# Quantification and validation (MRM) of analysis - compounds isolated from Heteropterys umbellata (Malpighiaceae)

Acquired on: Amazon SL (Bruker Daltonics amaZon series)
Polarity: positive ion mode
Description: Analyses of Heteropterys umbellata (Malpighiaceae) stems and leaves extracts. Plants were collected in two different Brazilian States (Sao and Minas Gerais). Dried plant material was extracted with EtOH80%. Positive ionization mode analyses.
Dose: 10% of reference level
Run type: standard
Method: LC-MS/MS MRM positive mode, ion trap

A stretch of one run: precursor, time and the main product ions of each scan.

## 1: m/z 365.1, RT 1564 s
(363.1 359);
(363.3 33);
(365.2 1000)

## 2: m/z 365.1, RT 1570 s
(363.1 505);
(363.3 47);
(365.2 1000)

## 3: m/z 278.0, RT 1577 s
(276.2 464);
(277.9 549);
(278.2 1000)

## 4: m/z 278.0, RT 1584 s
(275.6 148);
(276.2 1000);
(278.0 768)

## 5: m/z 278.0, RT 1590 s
(275.6 133);
(276.2 1000);
(278.1 994)

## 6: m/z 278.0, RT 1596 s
(275.9 825);
(276.2 509);
(277.8 723);
(278.1 1000)

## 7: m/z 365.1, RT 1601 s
(363.2 154);
(365.2 1000)

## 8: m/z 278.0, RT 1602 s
(275.9 847);
(276.1 708);
(277.9 1000);
(278.1 501)

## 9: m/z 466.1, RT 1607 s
(464.1 87);
(466.2 1000)

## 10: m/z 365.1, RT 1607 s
(361.6 269);
(363.1 740);
(365.2 1000)

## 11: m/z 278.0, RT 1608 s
(276.1 866);
(278.1 1000);
(278.2 114)

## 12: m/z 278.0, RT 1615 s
(276.1 1000);
(276.3 346);
(278.0 324);
(278.2 88)

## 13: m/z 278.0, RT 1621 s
(276.1 1000);
(278.2 442)

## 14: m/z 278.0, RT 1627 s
(275.7 450);
(276.1 1000);
(277.9 334);
(278.2 624)

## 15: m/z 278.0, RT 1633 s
(275.7 299);
(276.1 211);
(276.5 54);
(278.0 1000)

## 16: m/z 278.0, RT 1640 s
(126.5 132);
(276.0 152);
(276.2 83);
(276.5 53);
(278.0 1000)

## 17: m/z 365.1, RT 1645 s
(363.2 99);
(365.2 1000)

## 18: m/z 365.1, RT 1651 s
(363.9 22);
(364.2 137);
(365.2 1000)

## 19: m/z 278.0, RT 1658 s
(276.1 726);
(277.7 175);
(278.0 1000)

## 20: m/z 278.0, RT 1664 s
(276.1 530);
(277.7 154);
(278.0 622);
(278.2 1000)

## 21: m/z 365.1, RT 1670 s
(363.2 55);
(365.2 1000)

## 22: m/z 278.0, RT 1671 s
(276.0 274);
(276.3 485);
(278.0 1000);
(278.2 940)

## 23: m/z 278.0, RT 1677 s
(276.0 302);
(276.3 125);
(278.0 1000);
(278.3 26)

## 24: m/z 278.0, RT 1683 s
(276.1 252);
(278.0 1000);
(278.3 28)

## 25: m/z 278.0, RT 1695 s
(276.1 604);
(277.8 140);
(278.2 1000)

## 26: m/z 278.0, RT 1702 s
(275.3 61);
(276.1 226);
(276.2 86);
(277.9 82);
(278.2 1000)

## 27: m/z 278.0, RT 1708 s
(275.3 104);
(276.2 96);
(278.1 1000)

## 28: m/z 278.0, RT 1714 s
(276.1 273);
(278.0 1000)

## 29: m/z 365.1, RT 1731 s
(362.4 224);
(363.1 142);
(363.3 207);
(365.2 1000)

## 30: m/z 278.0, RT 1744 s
(276.2 55);
(278.0 1000);
(278.1 101);
(278.2 51)

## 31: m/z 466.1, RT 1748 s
(465.2 1000);
(466.0 78)

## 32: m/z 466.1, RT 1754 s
(464.8 1000);
(465.2 389);
(466.0 43)

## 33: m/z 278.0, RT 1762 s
(276.1 83);
(278.0 1000);
(278.2 122)

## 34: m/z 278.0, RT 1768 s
(276.1 54);
(278.0 1000);
(278.2 43)

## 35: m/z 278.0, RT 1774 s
(275.0 32);
(276.0 8);
(278.0 1000);
(278.2 78)

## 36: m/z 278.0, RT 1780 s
(275.0 47);
(276.1 184);
(278.0 1000);
(278.2 110)

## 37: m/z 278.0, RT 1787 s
(276.1 192);
(277.9 1000);
(278.1 82);
(278.2 63)

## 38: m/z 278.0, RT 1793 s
(276.4 97);
(278.0 1000);
(278.3 53)

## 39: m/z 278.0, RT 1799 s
(276.1 557);
(276.4 143);
(278.0 1000);
(278.2 437)

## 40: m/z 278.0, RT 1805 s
(275.4 53);
(276.1 943);
(278.0 1000);
(278.2 390)

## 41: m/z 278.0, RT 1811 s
(275.4 30);
(276.1 216);
(278.0 1000);
(278.3 9)

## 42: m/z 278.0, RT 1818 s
(276.0 189);
(276.4 19);
(278.0 1000)

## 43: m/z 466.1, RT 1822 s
(464.0 1000)

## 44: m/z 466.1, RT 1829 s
(464.0 1000);
(466.5 64)

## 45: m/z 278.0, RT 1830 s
(276.0 880);
(276.5 237);
(278.0 1000);
(278.2 376)

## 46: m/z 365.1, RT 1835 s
(363.0 27);
(365.1 1000)

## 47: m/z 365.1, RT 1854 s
(363.1 137);
(363.4 440);
(364.9 350);
(365.2 1000)

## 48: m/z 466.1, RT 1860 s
(464.2 1000);
(466.3 91)

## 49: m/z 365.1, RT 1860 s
(363.1 105);
(365.1 1000);
(365.4 532)

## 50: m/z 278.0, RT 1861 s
(276.1 589);
(278.1 1000)

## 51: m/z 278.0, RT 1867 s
(276.0 719);
(276.3 267);
(278.1 1000)

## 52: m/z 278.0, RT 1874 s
(276.0 301);
(276.3 164);
(278.1 1000)

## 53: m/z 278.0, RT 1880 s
(276.1 418);
(278.1 1000);
(278.4 53)

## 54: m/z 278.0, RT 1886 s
(276.1 479);
(278.0 1000);
(278.2 291);
(278.3 70)

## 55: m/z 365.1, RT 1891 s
(363.1 128);
(365.1 1000)

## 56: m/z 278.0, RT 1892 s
(276.0 20);
(278.0 1000);
(278.2 215)

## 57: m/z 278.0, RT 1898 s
(276.1 335);
(276.3 157);
(278.0 1000);
(278.2 457)

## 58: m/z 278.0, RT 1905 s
(276.2 829);
(276.3 178);
(278.2 1000)

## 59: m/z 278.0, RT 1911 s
(276.2 725);
(278.2 1000)

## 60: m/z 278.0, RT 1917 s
(276.2 639);
(278.2 1000)

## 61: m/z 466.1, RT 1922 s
(465.2 1000);
(466.1 281)

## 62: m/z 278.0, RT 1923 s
(275.5 47);
(276.0 245);
(278.2 1000)

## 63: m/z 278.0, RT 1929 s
(275.5 58);
(276.2 391);
(278.0 1000);
(278.2 338)

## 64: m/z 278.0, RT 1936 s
(276.2 125);
(278.0 1000);
(278.3 146)

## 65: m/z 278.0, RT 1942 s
(274.7 92);
(276.1 122);
(278.0 1000);
(278.2 188)

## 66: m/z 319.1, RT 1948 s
(317.2 424);
(318.9 418);
(319.2 1000)

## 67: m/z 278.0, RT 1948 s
(274.7 136);
(276.1 595);
(278.0 1000);
(278.2 410)

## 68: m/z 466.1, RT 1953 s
(463.8 97);
(466.0 1000)

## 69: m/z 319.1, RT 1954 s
(318.1 306);
(318.4 94);
(319.0 1000);
(319.2 885)

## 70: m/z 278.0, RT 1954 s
(276.1 944);
(278.2 1000)

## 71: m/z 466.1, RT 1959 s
(463.8 175);
(464.2 1000);
(466.0 90)

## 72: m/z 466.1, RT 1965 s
(464.2 1000);
(466.0 90)

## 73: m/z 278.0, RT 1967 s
(276.1 1000);
(278.1 931)

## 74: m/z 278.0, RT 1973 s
(275.5 174);
(276.1 1000);
(278.2 893);
(278.3 130)

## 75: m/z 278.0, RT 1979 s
(275.5 164);
(276.1 445);
(278.0 1000);
(278.3 504)

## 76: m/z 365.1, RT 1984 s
(363.3 52);
(365.2 1000);
(365.4 190)

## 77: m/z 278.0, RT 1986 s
(276.5 65);
(278.0 1000);
(278.1 79)

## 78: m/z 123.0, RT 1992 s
(96.0 1);
(119.0 1);
(123.2 1000)

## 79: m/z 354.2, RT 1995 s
(207.0 43);
(295.1 80);
(313.2 162);
(331.3 1000);
(331.7 130);
(335.2 62);
(354.3 192)

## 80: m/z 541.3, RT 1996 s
(251.1 487);
(295.1 800);
(309.1 670);
(312.1 574);
(369.0 627);
(407.1 674);
(409.2 684);
(504.3 1000);
(522.3 509);
(523.3 786)

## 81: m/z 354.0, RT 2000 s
(193.0 63);
(209.0 56);
(222.9 67);
(265.1 60);
(295.2 166);
(313.2 148);
(331.2 1000);
(331.7 118);
(335.1 103);
(354.3 317)

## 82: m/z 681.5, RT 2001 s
(198.1 699);
(255.1 1000);
(267.3 492);
(284.8 463);
(311.1 555);
(345.2 975);
(385.1 779);
(403.1 665);
(404.2 553);
(414.2 743)

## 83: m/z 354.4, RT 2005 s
(209.0 53);
(265.1 57);
(295.1 40);
(313.2 134);
(331.2 1000);
(331.7 118);
(332.2 42);
(335.2 119);
(354.3 191)

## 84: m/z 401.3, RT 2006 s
(123.3 436);
(183.0 763);
(197.1 955);
(210.9 441);
(212.9 561);
(269.0 565);
(271.1 688);
(312.0 465);
(327.0 641);
(383.1 1000)

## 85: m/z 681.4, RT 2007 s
(267.1 744);
(329.1 510);
(343.2 538);
(345.1 690);
(403.1 542);
(415.2 620);
(459.1 474);
(473.1 501);
(533.3 452);
(663.5 1000)

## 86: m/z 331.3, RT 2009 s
(111.2 34);
(129.2 30);
(143.2 53);
(147.1 31);
(250.9 10);
(253.2 24);
(311.4 38);
(313.3 126);
(313.7 10);
(331.3 1000)
